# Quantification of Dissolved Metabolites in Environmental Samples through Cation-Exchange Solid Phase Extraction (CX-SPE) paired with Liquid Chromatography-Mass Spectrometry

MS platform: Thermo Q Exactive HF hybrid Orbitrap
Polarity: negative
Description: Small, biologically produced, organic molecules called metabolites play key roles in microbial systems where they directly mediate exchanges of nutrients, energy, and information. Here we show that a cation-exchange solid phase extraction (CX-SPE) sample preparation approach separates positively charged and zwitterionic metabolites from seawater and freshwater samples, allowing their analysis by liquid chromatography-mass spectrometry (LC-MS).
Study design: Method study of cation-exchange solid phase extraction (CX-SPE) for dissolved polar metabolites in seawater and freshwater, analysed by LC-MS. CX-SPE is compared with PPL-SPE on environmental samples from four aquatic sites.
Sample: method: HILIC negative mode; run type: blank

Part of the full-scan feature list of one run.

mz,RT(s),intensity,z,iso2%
176.057,243,5.6e4,-,-
189.089,243,4.0e4,-,-
162.030,243,3.7e4,-,-
79.956,244,2.1e5,-,-
162.022,244,9.9e4,-,-
420.171,244,4.8e4,-,-
155.018,244,4.3e4,-,-
328.156,246,5.9e4,-,-
61.998,247,8.8e4,-,-
155.001,247,3.7e4,-,-
212.131,248,7.1e4,-,-
386.183,248,4.2e4,-,-
78.966,249,2.1e5,-,-
214.080,249,1.9e5,-,-
134.071,249,1.7e5,-,-
69.008,249,1.3e5,-,-
120.019,249,7.7e4,-,-
160.076,249,3.8e4,-,-
66.009,250,2.7e5,-,-
95.024,250,2.7e5,-,-
111.055,250,2.4e5,-,-
138.066,250,2.3e5,-,-
108.056,250,2.1e5,-,-
65.997,250,2.1e5,-,-
123.067,250,2.0e5,-,-
149.046,250,1.8e5,-,-
108.019,250,1.7e5,-,-
97.040,250,1.6e5,-,-
67.029,250,1.4e5,-,-
167.053,250,1.3e5,-,-
160.062,250,1.3e5,-,-
174.078,250,1.1e5,-,-
111.019,250,1.0e5,-,-
84.019,250,9.2e4,-,-
76.987,250,8.9e4,-,-
79.029,250,8.6e4,-,-
113.035,250,8.5e4,-,-
94.040,250,7.8e4,-,-
84.044,250,6.7e4,-,-
151.051,250,5.5e4,-,-
227.057,250,4.5e4,-,-
215.105,250,4.4e4,-,-
137.071,250,3.9e4,-,-
205.050,250,3.7e4,-,-
242.105,250,3.6e4,-,-
177.078,251,2.5e5,-,-
135.067,251,2.5e5,-,-
90.009,251,2.4e5,-,-
172.062,251,2.3e5,-,-
173.083,251,2.3e5,-,-
162.067,251,2.2e5,-,-
144.056,251,2.1e5,-,-
121.040,251,2.1e5,-,-
146.072,251,2.1e5,-,-
162.078,251,2.0e5,-,-
134.071,251,1.9e5,-,-
189.078,251,1.9e5,-,-
93.008,251,1.9e5,-,-
116.024,251,1.8e5,-,-
104.024,251,1.6e5,-,-
200.094,251,1.5e5,-,-
184.062,251,1.5e5,-,-
161.083,251,1.5e5,-,-
190.073,251,1.4e5,-,-
225.089,251,1.3e5,-,-
161.046,251,1.3e5,-,-
216.089,251,1.1e5,-,-
201.078,251,1.0e5,-,-
183.067,251,1.0e5,-,-
188.094,251,1.0e5,-,-
151.062,251,9.7e4,-,-
164.082,251,9.4e4,-,-
191.093,251,9.4e4,-,-
156.056,251,9.1e4,-,-
148.062,251,9.0e4,-,-
165.077,251,8.8e4,-,-
187.073,251,8.7e4,-,-
228.089,251,8.7e4,-,-
135.030,251,8.0e4,-,-
122.071,251,7.5e4,-,-
227.105,251,7.4e4,-,-
201.089,251,7.4e4,-,-
158.072,251,7.2e4,-,-
117.045,251,6.9e4,-,-
211.073,251,6.9e4,-,-
155.035,251,6.7e4,-,-
149.083,251,6.7e4,-,-
146.046,251,6.1e4,-,-
229.084,251,6.0e4,-,-
243.100,251,5.7e4,-,-
176.094,251,5.7e4,-,-
223.074,251,4.9e4,-,-
176.057,251,4.6e4,-,-
205.073,251,4.5e4,-,-
76.003,251,4.5e4,-,-
126.066,251,4.5e4,-,-
218.105,251,4.4e4,-,-
178.073,251,4.3e4,-,-
215.010,251,4.1e4,-,-
269.103,251,4.0e4,-,-
214.109,251,3.9e4,-,-
178.062,251,3.8e4,-,-
61.002,252,1.7e5,-,-
158.046,252,9.0e4,-,-
204.089,252,8.2e4,-,-
239.106,252,7.6e4,-,-
200.057,252,6.0e4,-,-
117.091,252,4.3e4,-,-
226.073,252,3.5e4,-,-
103.039,253,4.1e4,-,-
95.984,254,4.3e4,-,-
256.029,255,4.2e4,-,-
127.039,255,3.9e4,-,-
242.013,256,7.5e4,-,-
207.050,256,5.0e4,-,-
192.030,256,4.9e4,-,-
61.017,257,5.3e4,-,-
189.089,257,4.6e4,-,-
159.030,257,4.2e4,-,-
200.002,258,9.3e4,-,-
228.089,258,7.5e4,-,-
146.046,258,5.7e4,-,-
61.009,258,4.2e4,-,-
134.046,258,4.1e4,-,-
251.105,258,3.6e4,-,-
108.995,260,4.4e4,-,-
137.035,261,1.2e5,-,-
61.027,261,6.6e4,-,-
257.240,262,4.3e4,-,-
248.080,263,4.6e4,-,-
110.939,264,4.6e4,-,-
124.001,265,4.3e4,-,-
167.053,266,1.5e5,-,-
139.998,266,8.7e4,-,-
170.101,266,4.9e4,-,-
125.899,266,4.7e4,-,-
78.973,266,4.6e4,-,-
113.023,267,4.5e4,-,-
254.104,268,4.4e4,-,-
88.987,269,4.0e4,-,-
79.956,270,1.9e5,-,-
99.044,270,4.6e4,-,-
127.075,270,4.5e4,-,-
239.093,271,3.9e4,-,-
135.970,271,3.7e4,-,-
93.018,272,4.1e4,-,-
144.056,273,2.5e5,-,-
89.013,273,2.1e5,-,-
198.078,273,2.1e5,-,-
214.080,273,2.0e5,-,-
116.024,273,1.9e5,-,-
119.060,273,1.5e5,-,-
160.051,273,1.5e5,-,-
187.062,273,1.5e5,-,-
202.073,273,1.3e5,-,-
133.040,273,1.2e5,-,-
210.078,273,1.1e5,-,-
158.046,273,1.0e5,-,-
146.035,273,1.0e5,-,-
142.040,273,9.7e4,-,-
243.100,273,9.4e4,-,-
134.059,273,9.2e4,-,-
119.024,273,9.2e4,-,-
155.035,273,8.8e4,-,-
133.059,273,8.7e4,-,-
115.029,273,8.6e4,-,-
230.105,273,7.6e4,-,-
237.090,273,7.2e4,-,-
122.071,273,6.5e4,-,-
257.116,273,6.4e4,-,-
242.105,273,6.3e4,-,-
176.082,273,6.3e4,-,-
199.062,273,6.1e4,-,-
95.060,273,6.1e4,-,-
241.085,273,6.0e4,-,-
189.089,273,5.5e4,-,-
191.057,273,5.4e4,-,-
87.019,273,5.1e4,-,-
251.105,273,5.0e4,-,-
178.062,273,4.6e4,-,-
215.105,273,4.5e4,-,-
172.051,273,4.3e4,-,-
266.116,273,4.0e4,-,-
148.070,273,3.8e4,-,-
203.057,273,3.6e4,-,-
173.046,273,1.1e5,-,-
74.024,273,1.1e5,-,-
210.932,273,9.8e4,-,-
191.093,273,8.7e4,-,-
174.067,273,7.5e4,-,-
176.057,273,5.2e4,-,-
229.084,273,5.2e4,-,-
147.030,273,4.9e4,-,-
255.100,273,4.2e4,-,-
285.271,273,4.2e4,-,-
158.035,273,3.9e4,-,-
215.068,273,3.8e4,-,-
205.073,273,3.8e4,-,-
180.077,273,3.6e4,-,-
208.043,274,4.0e4,-,-
